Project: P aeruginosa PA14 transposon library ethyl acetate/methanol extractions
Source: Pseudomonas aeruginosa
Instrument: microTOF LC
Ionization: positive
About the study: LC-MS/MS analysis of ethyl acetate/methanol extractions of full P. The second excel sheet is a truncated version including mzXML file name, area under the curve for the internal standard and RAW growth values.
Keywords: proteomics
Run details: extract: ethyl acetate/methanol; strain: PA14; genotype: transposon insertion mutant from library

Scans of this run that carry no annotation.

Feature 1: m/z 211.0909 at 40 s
moz = [129.0702, 159.0899, 166.0709, 168.0666, 179.0639, 182.0874, 183.0903, 183.1524, 184.0883, 196.0613, 197.0711]
y = [16, 15, 10, 76, 16, 15, 68, 16, 16, 100, 10]

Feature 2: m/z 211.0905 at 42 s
moz = [102.9417, 115.0482, 117.0739, 136.9721, 154.0731, 168.0682, 169.0742, 172.0627, 181.0816, 182.0851, 183.0951, 184.0969, 184.9628, 196.0627, 197.0679, 198.0688]
y = [13, 9, 22, 10, 12, 100, 20, 15, 15, 12, 34, 30, 19, 56, 47, 20]

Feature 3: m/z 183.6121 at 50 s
moz = [81.0398, 83.0594, 86.0939, 91.0557, 93.0459, 94.0499, 95.0477, 105.0674, 110.0706, 111.0566, 116.0623, 136.0784, 137.0692, 178.1481]
y = [7, 30, 8, 12, 13, 6, 5, 5, 100, 5, 8, 7, 9, 6]

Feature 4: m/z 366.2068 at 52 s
moz = [70.0662, 86.0911, 110.0715, 119.0479, 141.0984, 142.0160, 156.0736, 166.0607, 167.0582, 173.0929, 178.1356, 188.1145, 190.1306, 194.9063, 203.1054, 211.1605, 223.1549, 224.1550, 233.1180, 234.1265, 235.1202, 244.1652, 251.1547, 253.1159, 269.1140, 292.0432, 323.2362, 335.2409, 347.0369]
y = [12, 14, 100, 13, 8, 11, 17, 47, 7, 8, 7, 8, 8, 9, 41, 8, 21, 8, 9, 33, 44, 10, 29, 5, 8, 7, 13, 11, 9]

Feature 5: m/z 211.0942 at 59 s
moz = [128.0584, 145.1089, 155.1590, 168.0660, 169.0719, 181.0739, 182.0874, 182.9865, 183.0945, 196.0645, 197.0704, 198.0779]
y = [23, 20, 16, 100, 26, 23, 13, 9, 82, 64, 55, 22]

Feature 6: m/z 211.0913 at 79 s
moz = [149.1057, 154.0731, 168.0669, 169.0696, 182.0846, 183.0903, 185.0668, 193.1215, 196.0583, 197.0688]
y = [10, 13, 100, 18, 13, 17, 12, 7, 34, 6]

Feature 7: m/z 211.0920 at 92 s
moz = [131.0620, 153.0463, 154.0731, 155.0637, 167.0744, 168.0691, 169.0696, 173.0088, 183.0896, 196.0609, 197.0659, 206.1057]
y = [9, 7, 7, 15, 12, 100, 12, 14, 46, 45, 38, 9]

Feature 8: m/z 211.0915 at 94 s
moz = [84.0627, 125.0753, 141.0527, 143.0660, 150.0176, 154.0771, 166.1201, 168.0648, 179.0638, 182.0701, 183.0929, 184.0930, 192.0688, 196.0632, 197.0719, 198.0778, 207.0126]
y = [6, 6, 6, 9, 9, 5, 7, 100, 6, 6, 11, 8, 6, 32, 38, 6, 9]

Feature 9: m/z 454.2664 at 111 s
moz = [88.0360, 129.1003, 152.0548, 169.1327, 181.0743, 183.1560, 184.1061, 212.0973, 214.1164, 215.1368, 216.1389, 222.1273, 223.1259, 224.0981, 225.1298, 237.1255, 240.1358, 244.1257, 253.0799, 271.1048, 286.0401, 296.0878, 314.0547, 337.1789, 353.2034, 355.1707, 356.2046, 372.0768, 374.0712, 407.1708, 408.2906]
y = [8, 8, 6, 12, 9, 5, 5, 5, 8, 100, 20, 6, 8, 5, 5, 6, 12, 7, 6, 7, 5, 5, 9, 15, 4, 6, 5, 6, 6, 5, 6]

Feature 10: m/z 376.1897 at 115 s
moz = [70.0648, 115.0212, 115.0691, 116.0695, 121.0875, 125.0721, 135.0953, 136.0751, 144.0975, 153.1040, 155.0786, 159.1225, 165.1281, 173.0764, 181.1004, 182.1000, 199.0925, 200.0659, 211.1422, 217.0979, 222.1339, 229.1507, 235.1635, 239.1361, 240.1399, 241.9991, 261.9891, 263.1074, 281.0789, 285.0452, 292.1743, 296.1646, 312.1931, 313.1914, 314.2016, 316.1707]
y = [11, 11, 7, 7, 6, 17, 9, 6, 9, 31, 7, 7, 5, 8, 20, 8, 8, 6, 5, 8, 13, 58, 7, 38, 19, 7, 6, 9, 7, 6, 6, 6, 100, 39, 7, 6]

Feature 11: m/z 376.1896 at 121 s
moz = [70.0645, 91.0516, 116.0668, 117.0720, 120.0516, 136.0757, 147.0505, 155.0799, 159.0902, 166.0794, 167.1160, 175.1031, 181.0972, 182.0827, 199.1025, 213.1287, 217.0785, 218.1037, 220.1404, 229.1519, 230.1410, 233.1301, 234.1327, 235.1431, 239.1374, 244.1703, 262.1127, 267.1311, 271.0941, 274.1672, 279.1361, 312.1886, 313.1868, 329.1766, 331.0760, 358.1799]
y = [20, 7, 14, 9, 7, 84, 9, 20, 7, 7, 8, 10, 25, 11, 7, 13, 11, 7, 7, 32, 11, 100, 27, 19, 11, 9, 10, 13, 7, 8, 20, 32, 15, 8, 8, 8]

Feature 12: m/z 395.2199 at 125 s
moz = [70.0654, 86.0956, 87.0937, 110.0708, 138.0663, 155.0911, 156.0819, 176.0790, 181.0942, 183.1498, 195.1114, 199.1103, 205.1102, 207.1213, 213.1198, 217.1172, 218.1228, 221.1033, 223.1546, 225.1369, 235.1175, 248.1105, 249.0984, 250.0972, 266.1263, 267.1288, 294.1756, 300.1470, 314.1734, 317.1821, 322.1795, 328.1281, 339.2071, 345.1743, 346.1645, 363.1781]
y = [18, 7, 5, 87, 5, 51, 6, 9, 8, 13, 5, 10, 6, 5, 5, 49, 8, 14, 5, 7, 5, 7, 31, 5, 100, 17, 5, 8, 11, 5, 12, 9, 10, 8, 9, 16]

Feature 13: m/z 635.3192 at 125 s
moz = [133.0621, 171.0615, 181.0985, 182.0993, 199.1163, 203.1096, 213.0826, 215.1492, 227.1236, 229.1551, 240.0992, 244.1559, 245.1030, 254.1257, 266.1258, 267.1107, 283.1049, 300.1432, 314.1693, 318.6578, 328.1876, 341.1757, 342.1864, 351.1896, 360.6699, 361.6511, 391.2432, 392.1686, 393.1586, 474.2071, 476.2540, 490.1841, 544.2955, 553.3145, 571.3196, 572.3354]
y = [13, 15, 32, 19, 20, 16, 18, 21, 29, 20, 16, 63, 17, 15, 19, 25, 19, 24, 100, 15, 14, 81, 20, 25, 14, 16, 19, 64, 15, 14, 20, 14, 16, 21, 28, 14]

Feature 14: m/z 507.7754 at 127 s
moz = [70.0644, 110.0705, 155.0934, 180.1122, 181.0992, 191.0820, 199.1076, 208.1125, 209.0942, 217.1188, 218.1229, 235.1169, 237.1192, 246.1254, 249.0999, 266.1254, 296.1601, 314.1709, 315.1727, 318.1534, 327.1555, 328.1783, 328.6926, 337.1913, 339.2010, 345.1649, 346.1540, 363.1791, 364.1831, 445.2325, 446.2156, 473.2238, 474.2119, 475.2205, 476.2530, 491.2377]
y = [6, 20, 14, 5, 11, 10, 5, 6, 7, 100, 5, 15, 11, 9, 9, 32, 5, 53, 5, 6, 7, 12, 6, 5, 6, 24, 19, 28, 5, 5, 5, 14, 23, 8, 9, 8]

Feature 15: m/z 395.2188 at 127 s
moz = [70.0654, 102.0580, 103.0520, 110.0713, 111.0727, 138.0639, 147.1051, 155.0934, 156.1184, 157.0868, 166.0632, 169.0582, 175.0949, 195.1136, 200.1832, 209.0939, 211.1468, 217.1178, 221.0997, 235.1145, 238.1335, 240.1386, 245.1153, 247.0726, 249.0991, 266.1249, 267.1174, 284.1481, 301.1406, 302.1525, 319.1813, 322.1719, 326.1426, 328.1418, 345.1724, 363.1765]
y = [7, 6, 5, 100, 10, 5, 7, 43, 9, 5, 7, 6, 6, 10, 7, 6, 7, 56, 15, 6, 7, 6, 8, 5, 18, 78, 9, 6, 6, 5, 6, 11, 6, 8, 10, 8]

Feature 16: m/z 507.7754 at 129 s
moz = [83.0567, 110.0704, 155.0934, 181.0961, 183.1427, 185.1713, 191.0806, 208.1090, 211.1463, 213.1260, 217.1207, 218.1198, 219.1259, 226.1135, 237.1133, 244.1284, 246.1151, 266.1259, 276.1151, 279.1491, 286.1511, 300.1481, 302.1618, 314.1739, 315.1742, 318.1604, 328.1759, 328.6797, 344.1730, 345.1682, 346.1561, 363.1769, 364.1759, 446.2132, 474.2030, 491.2352]
y = [14, 42, 21, 23, 11, 12, 16, 18, 11, 24, 100, 25, 16, 26, 21, 13, 12, 53, 11, 11, 11, 14, 16, 59, 18, 11, 26, 19, 11, 33, 19, 42, 14, 12, 40, 24]

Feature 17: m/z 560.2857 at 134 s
moz = [86.0912, 116.0695, 120.0758, 126.0541, 136.0787, 141.0985, 152.0861, 168.0567, 169.0998, 171.1030, 183.1505, 185.0963, 187.1019, 199.1383, 201.1270, 203.1043, 213.0848, 217.1228, 218.1239, 228.0804, 231.0988, 244.1397, 245.1142, 246.1203, 263.1389, 277.1941, 298.1532, 307.1125, 315.1738, 316.1666, 335.1478, 350.2003, 360.1912, 392.1689, 463.2703, 483.1248]
y = [4, 6, 4, 4, 6, 5, 6, 4, 9, 6, 9, 4, 5, 6, 7, 13, 4, 22, 7, 4, 15, 8, 100, 23, 12, 4, 7, 4, 5, 7, 5, 6, 9, 10, 5, 4]

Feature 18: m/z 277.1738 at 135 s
moz = [70.0641, 72.0847, 84.0423, 86.0942, 98.0624, 100.0206, 100.0739, 115.0802, 125.0615, 130.0499, 137.0744, 138.1238, 141.0987, 142.1075, 147.0778, 148.0728, 149.0906, 151.1255, 165.1379, 169.1337, 178.0679, 181.1230, 183.1493, 184.1489, 194.1228, 197.1316, 199.1082, 211.1434, 212.1544, 227.1014, 228.1045, 229.1002, 242.1620, 244.1315, 264.2091, 272.1765]
y = [47, 4, 25, 29, 16, 4, 11, 6, 5, 30, 5, 5, 5, 5, 23, 8, 4, 9, 21, 73, 6, 4, 100, 9, 13, 10, 4, 82, 4, 28, 19, 4, 4, 22, 18, 4]

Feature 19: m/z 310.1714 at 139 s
moz = [70.0631, 72.0868, 84.0715, 85.0851, 97.0532, 104.0523, 118.0626, 120.0809, 121.0834, 129.1021, 129.8248, 130.0877, 131.0916, 147.1116, 149.1167, 151.0896, 153.1020, 154.1017, 155.1198, 157.0948, 190.0694, 199.1210, 203.1192, 209.1287, 217.1349, 218.1330, 226.1550, 227.1318, 228.1237, 231.1276, 232.1052, 242.2670, 244.1654, 245.1671, 300.1711, 301.1729]
y = [16, 2, 5, 2, 3, 9, 2, 36, 3, 10, 2, 16, 3, 37, 4, 5, 8, 2, 2, 2, 2, 6, 2, 5, 35, 3, 16, 7, 2, 2, 2, 2, 100, 20, 13, 4]

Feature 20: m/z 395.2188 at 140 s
moz = [70.0646, 99.0920, 104.9958, 110.0718, 111.0771, 120.0866, 142.8759, 147.1125, 155.0897, 156.0852, 173.0681, 181.1173, 183.1483, 209.0912, 211.1402, 213.1290, 217.1243, 221.1059, 229.1521, 244.1607, 248.1078, 249.1015, 252.1683, 255.1662, 256.1313, 260.1046, 266.1250, 267.1262, 270.1717, 279.1331, 286.1326, 296.1616, 322.1906, 332.0746, 363.1799, 392.2569]
y = [38, 11, 11, 54, 12, 12, 13, 12, 44, 12, 14, 13, 12, 11, 34, 16, 26, 29, 40, 33, 20, 27, 11, 13, 15, 11, 100, 13, 11, 16, 13, 12, 19, 12, 12, 12]

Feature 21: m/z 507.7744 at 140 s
moz = [70.0623, 110.0696, 155.0911, 180.1124, 181.0928, 182.0935, 183.1503, 191.0845, 195.1133, 198.1234, 201.1042, 209.0941, 213.1247, 217.1177, 218.1161, 229.1467, 235.1165, 237.1161, 244.1628, 263.1343, 266.1208, 267.1229, 296.1598, 312.1875, 314.1714, 315.1695, 328.1719, 345.1691, 346.1601, 351.2090, 363.1787, 445.2227, 446.2109, 474.2061, 476.2547, 491.2330]
y = [29, 18, 27, 15, 25, 12, 18, 14, 16, 14, 17, 16, 23, 100, 13, 29, 17, 26, 67, 14, 76, 16, 16, 15, 57, 14, 26, 24, 13, 25, 38, 12, 13, 35, 21, 19]

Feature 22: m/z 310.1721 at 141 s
moz = [70.0624, 84.0817, 104.0520, 112.0755, 120.0811, 125.0735, 129.1024, 130.0852, 147.1105, 153.1034, 181.0937, 209.1255, 215.1125, 217.1343, 218.1338, 219.1373, 226.1553, 227.1409, 244.1641, 245.1544, 300.1692, 301.1737]
y = [23, 9, 15, 2, 24, 2, 6, 14, 29, 5, 5, 6, 3, 42, 6, 2, 22, 7, 100, 12, 16, 4]

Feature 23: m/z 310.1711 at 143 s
moz = [70.0643, 71.0687, 84.0804, 98.0604, 102.0901, 103.0584, 104.0473, 120.0820, 125.0828, 127.0868, 130.0890, 147.1117, 153.1019, 158.0548, 169.1410, 180.1170, 187.1281, 209.1229, 210.1273, 211.1067, 217.1340, 226.1565, 227.1438, 228.1102, 229.1452, 244.1644, 245.1611, 249.1105, 251.1569, 255.1934, 263.1417, 273.0393, 290.1512, 300.1676, 301.1725, 304.1596]
y = [15, 4, 19, 4, 5, 4, 5, 40, 3, 4, 15, 49, 4, 4, 5, 4, 4, 12, 6, 6, 59, 18, 6, 4, 4, 100, 11, 4, 4, 5, 4, 4, 4, 27, 8, 4]

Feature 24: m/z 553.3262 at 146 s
moz = [70.0602, 133.0573, 167.0834, 168.0844, 183.1459, 184.1093, 195.0852, 197.1289, 199.1775, 211.1424, 212.1046, 213.0945, 220.1557, 228.1280, 229.1540, 230.1148, 231.1198, 239.1400, 244.1299, 245.1178, 267.1315, 296.1894, 307.1709, 308.1613, 309.1488, 325.1855, 326.1816, 329.1801, 343.1919, 405.2236, 422.2357, 423.2254, 424.2265, 440.2485, 441.2570, 443.0544]
y = [3, 3, 5, 3, 10, 6, 3, 11, 2, 17, 23, 14, 3, 3, 52, 100, 10, 3, 8, 14, 3, 3, 3, 6, 11, 18, 8, 4, 8, 3, 3, 3, 4, 11, 3, 3]

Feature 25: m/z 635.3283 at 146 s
moz = [70.0610, 86.0971, 98.0542, 110.0717, 181.0979, 195.1106, 205.1010, 209.0959, 211.1443, 213.1239, 215.1344, 217.1212, 218.1179, 229.1563, 233.1235, 235.0919, 244.1288, 245.1258, 258.1550, 263.1356, 268.1638, 277.0966, 280.0778, 294.1766, 296.1577, 297.1637, 298.1094, 314.1712, 315.1738, 337.1708, 341.1851, 342.1794, 391.2316, 392.1606, 419.2311, 427.2552]
y = [3, 4, 4, 3, 3, 8, 3, 3, 7, 6, 5, 36, 3, 7, 3, 3, 9, 4, 3, 3, 5, 3, 3, 4, 10, 3, 5, 100, 12, 3, 9, 8, 3, 6, 5, 4]

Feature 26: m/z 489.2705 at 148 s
moz = [70.0624, 72.0790, 86.0939, 98.0604, 116.0683, 119.0480, 136.0753, 137.0769, 142.9748, 183.1479, 184.1531, 198.1142, 201.1221, 202.1357, 211.1457, 212.1441, 213.1463, 226.1122, 229.1471, 233.1287, 234.1317, 235.1340, 244.1275, 245.1272, 261.1244, 262.1256, 263.1388, 264.1573, 277.1248, 279.1357, 280.1360, 282.1508, 305.0272, 374.2045, 376.1860, 377.1944]
y = [12, 3, 6, 5, 14, 3, 32, 6, 3, 58, 6, 3, 10, 3, 70, 4, 4, 4, 10, 98, 17, 4, 4, 9, 100, 10, 23, 5, 3, 29, 7, 3, 3, 6, 16, 6]

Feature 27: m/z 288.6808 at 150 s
moz = [70.0630, 83.0566, 84.0681, 87.0995, 95.0588, 98.0541, 110.0714, 111.0609, 116.0709, 119.0580, 122.0432, 125.0750, 145.0555, 150.0571, 155.1085, 161.0903, 165.0305, 167.0896, 168.1146, 178.1354, 181.1072, 184.1327, 188.0709, 195.0845, 202.1176, 206.1263, 212.1065, 223.1554, 229.1516, 233.1384, 239.1418, 251.1481, 252.0912, 254.0949, 266.1009, 267.1445]
y = [10, 7, 5, 6, 12, 5, 92, 5, 14, 5, 4, 9, 5, 4, 5, 5, 10, 6, 5, 34, 6, 7, 4, 5, 9, 18, 13, 100, 10, 6, 7, 22, 16, 5, 4, 4]

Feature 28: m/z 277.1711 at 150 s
moz = [70.0635, 81.9607, 86.0946, 87.0552, 87.0995, 96.0760, 97.0720, 98.0604, 115.0875, 122.0644, 125.0724, 126.0756, 139.0880, 150.0593, 153.0609, 159.0661, 167.0799, 167.1509, 168.0822, 171.0780, 183.1482, 184.1111, 193.0599, 193.1308, 194.0886, 195.0764, 196.0818, 210.1552, 212.1042, 220.1425, 229.1464, 239.1379, 240.1452, 248.1356, 263.1401, 264.1413]
y = [49, 10, 39, 13, 9, 13, 11, 21, 11, 21, 35, 17, 24, 13, 10, 11, 100, 10, 18, 11, 85, 49, 10, 16, 26, 43, 30, 19, 76, 13, 48, 34, 11, 10, 24, 19]

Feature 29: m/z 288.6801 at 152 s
moz = [70.0633, 83.0606, 86.0906, 93.0451, 96.0634, 107.0540, 110.0704, 111.0735, 116.0696, 117.0741, 121.9938, 130.0648, 143.0966, 157.1024, 163.0945, 170.0621, 178.1330, 179.1361, 181.0998, 193.1276, 200.1287, 201.0813, 206.1250, 210.0596, 213.0727, 214.0601, 218.1266, 223.0493, 223.1550, 224.1564, 233.1414, 234.1214, 246.1012, 251.1506, 252.1398, 270.1711]
y = [3, 3, 4, 3, 3, 3, 100, 6, 19, 3, 4, 3, 3, 3, 3, 3, 44, 3, 4, 3, 3, 3, 3, 3, 3, 4, 3, 3, 72, 14, 4, 4, 3, 17, 3, 3]

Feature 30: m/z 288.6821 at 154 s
moz = [70.0638, 83.0551, 86.0965, 87.0755, 93.0439, 94.0498, 95.0582, 98.0602, 110.0709, 111.0767, 116.0695, 148.0412, 150.0645, 152.0828, 155.0908, 161.1142, 167.1550, 178.1330, 179.1361, 183.1425, 190.0994, 206.1275, 223.1550, 224.1567, 231.1268, 234.1340, 251.1497, 252.1474]
y = [11, 4, 9, 2, 4, 3, 5, 3, 100, 6, 22, 2, 3, 2, 2, 3, 2, 60, 5, 2, 2, 5, 89, 15, 2, 2, 24, 3]

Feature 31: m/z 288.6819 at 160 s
moz = [70.0641, 82.0529, 86.0946, 95.0584, 101.0749, 102.0899, 110.0714, 111.0674, 116.0694, 120.0794, 123.0591, 136.0713, 138.1085, 145.0531, 150.0959, 151.0814, 152.1174, 155.0876, 161.1011, 178.1316, 179.1348, 181.1083, 182.1047, 183.1442, 206.1293, 209.0722, 211.0862, 213.0727, 221.1684, 223.1539, 224.1549, 230.0333, 234.1367, 251.1480, 271.1358, 274.2197]
y = [12, 5, 8, 16, 5, 4, 100, 8, 16, 6, 5, 5, 5, 8, 5, 4, 4, 4, 6, 41, 4, 4, 5, 5, 13, 5, 4, 4, 5, 71, 13, 4, 8, 20, 4, 4]

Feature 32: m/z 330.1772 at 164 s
moz = [70.0623, 72.0804, 84.0406, 102.0516, 118.0861, 120.0781, 123.0948, 132.0801, 139.0844, 141.1013, 143.0933, 145.0532, 151.0797, 152.1040, 169.0965, 170.1009, 173.0178, 176.0916, 182.0536, 183.1111, 193.1133, 199.1152, 200.1111, 202.1045, 217.1350, 218.1316, 226.1032, 227.1037, 228.1082, 229.1201, 245.1247, 246.1396, 270.1605, 272.2081, 298.1486, 316.1657]
y = [26, 26, 26, 18, 28, 56, 8, 20, 11, 39, 8, 9, 11, 13, 100, 18, 8, 10, 8, 48, 8, 32, 8, 8, 93, 11, 8, 17, 13, 11, 37, 8, 51, 8, 58, 28]

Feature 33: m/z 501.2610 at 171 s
moz = [98.0921, 120.0822, 126.0757, 133.0583, 136.0773, 148.0572, 155.0829, 177.1250, 183.1495, 184.0723, 185.1628, 203.0977, 204.1346, 213.0813, 217.1354, 218.1460, 229.1063, 230.1119, 233.1335, 243.1309, 245.1270, 252.1346, 261.1154, 269.1518, 279.0866, 281.1456, 301.1842, 314.1340, 337.2246, 339.2330, 365.2114, 368.1830, 377.2404, 387.2057, 408.1960, 445.2441]
y = [7, 7, 10, 9, 24, 6, 38, 8, 36, 13, 7, 11, 16, 23, 14, 7, 18, 100, 17, 7, 18, 17, 13, 9, 7, 7, 19, 9, 27, 8, 19, 8, 10, 7, 8, 9]

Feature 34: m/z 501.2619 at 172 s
moz = [70.0639, 120.0851, 127.0839, 133.0609, 136.0773, 155.0825, 173.0883, 183.1474, 184.0875, 204.1396, 213.0887, 217.1317, 224.1369, 230.1137, 231.1176, 233.1285, 240.1712, 245.1268, 252.1343, 261.1251, 268.1710, 269.1628, 301.1910, 302.1572, 318.1394, 329.1824, 337.2253, 338.2295, 365.2168, 371.2044, 387.1921, 391.1833, 399.2034, 408.1926, 415.1974, 484.2915]
y = [9, 4, 4, 9, 12, 30, 4, 19, 4, 9, 35, 22, 8, 100, 11, 23, 13, 21, 14, 18, 4, 5, 12, 7, 4, 7, 29, 5, 14, 4, 4, 4, 6, 10, 6, 4]

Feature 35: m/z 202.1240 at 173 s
moz = [92.0519, 118.0626, 120.0447, 130.0632, 144.0440, 146.0553, 158.0625, 159.0667, 160.0710, 161.0743, 172.0717, 173.0849, 185.0813, 187.0672]
y = [4, 7, 4, 16, 4, 3, 3, 100, 20, 6, 4, 3, 3, 3]

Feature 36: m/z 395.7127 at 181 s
moz = [70.0641, 116.0696, 119.0482, 120.0785, 127.0870, 136.0753, 148.0728, 155.0795, 158.0470, 170.0770, 183.1476, 187.0499, 191.0991, 201.1122, 203.0793, 217.1340, 218.1388, 229.1533, 233.1285, 234.1232, 241.7317, 245.1277, 246.1289, 257.0401, 261.1236, 262.1235, 286.1834, 288.6877, 290.1457, 302.1600, 307.6942, 318.1541, 342.1746, 383.2251, 387.2033, 390.1765]
y = [49, 8, 33, 44, 12, 61, 8, 60, 9, 8, 11, 8, 8, 8, 20, 100, 21, 73, 55, 10, 9, 71, 22, 10, 51, 19, 9, 8, 21, 19, 9, 14, 8, 14, 8, 9]

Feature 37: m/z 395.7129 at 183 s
moz = [70.0638, 91.0578, 119.0494, 120.0828, 123.0806, 136.0742, 137.0735, 147.0439, 155.0816, 171.1365, 188.1061, 199.1385, 203.0795, 217.1347, 218.1329, 229.1554, 233.1274, 234.1300, 238.1180, 239.1223, 245.1287, 246.1343, 247.1427, 252.1379, 257.1422, 261.1223, 266.1115, 290.1451, 301.1879, 302.1451, 303.1540, 306.1975, 314.1904, 342.1743, 348.1664, 390.1832]
y = [24, 15, 13, 34, 13, 56, 18, 28, 26, 13, 13, 16, 12, 97, 20, 47, 90, 24, 20, 13, 78, 21, 12, 18, 13, 100, 15, 18, 13, 16, 14, 13, 13, 15, 14, 14]

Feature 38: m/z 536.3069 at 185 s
moz = [98.0603, 102.0900, 152.1253, 162.0868, 165.0705, 186.1265, 189.0598, 211.1085, 212.1341, 213.1007, 218.1361, 221.1590, 229.1551, 230.1573, 246.0813, 252.1880, 274.1038, 286.1475, 307.1346, 321.1082, 326.2054, 327.2123, 328.1942, 362.1717, 366.1614, 368.2256, 393.6887, 394.1189, 402.1440, 419.1805, 445.2163, 468.1669, 474.2133, 476.1446, 478.5120, 478.7630]
y = [6, 8, 10, 10, 8, 8, 7, 15, 6, 6, 7, 9, 100, 36, 9, 8, 7, 7, 9, 9, 96, 22, 8, 7, 9, 7, 14, 7, 8, 7, 10, 8, 9, 12, 6, 10]

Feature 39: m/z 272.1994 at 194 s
moz = [84.0862, 92.0579, 95.0478, 148.0647, 153.0623, 159.0649, 160.0717, 162.1030, 172.0804, 175.0693, 179.0598, 184.0738, 186.0874, 190.0339, 198.0871, 200.0747, 206.0786, 229.1643, 235.0001, 252.0464, 255.1728, 270.1887, 272.1983]
y = [8, 9, 11, 13, 7, 21, 25, 9, 12, 9, 11, 26, 12, 15, 12, 8, 13, 12, 12, 8, 12, 33, 100]

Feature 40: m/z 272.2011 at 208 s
moz = [110.0583, 152.0092, 159.0677, 160.0694, 168.0788, 172.0750, 173.0760, 175.0648, 179.0859, 180.0551, 183.1042, 184.0741, 185.0806, 186.0858, 195.9848, 198.1143, 200.1020, 206.0423, 210.0877, 225.0695, 226.0872, 228.9909, 237.0274, 251.0762, 263.1148, 263.9841, 268.3099, 270.0069, 270.1839, 270.2763, 272.2040]
y = [7, 8, 52, 7, 5, 34, 8, 7, 4, 7, 6, 23, 13, 15, 6, 4, 6, 4, 9, 11, 6, 4, 6, 5, 7, 5, 6, 5, 56, 6, 100]
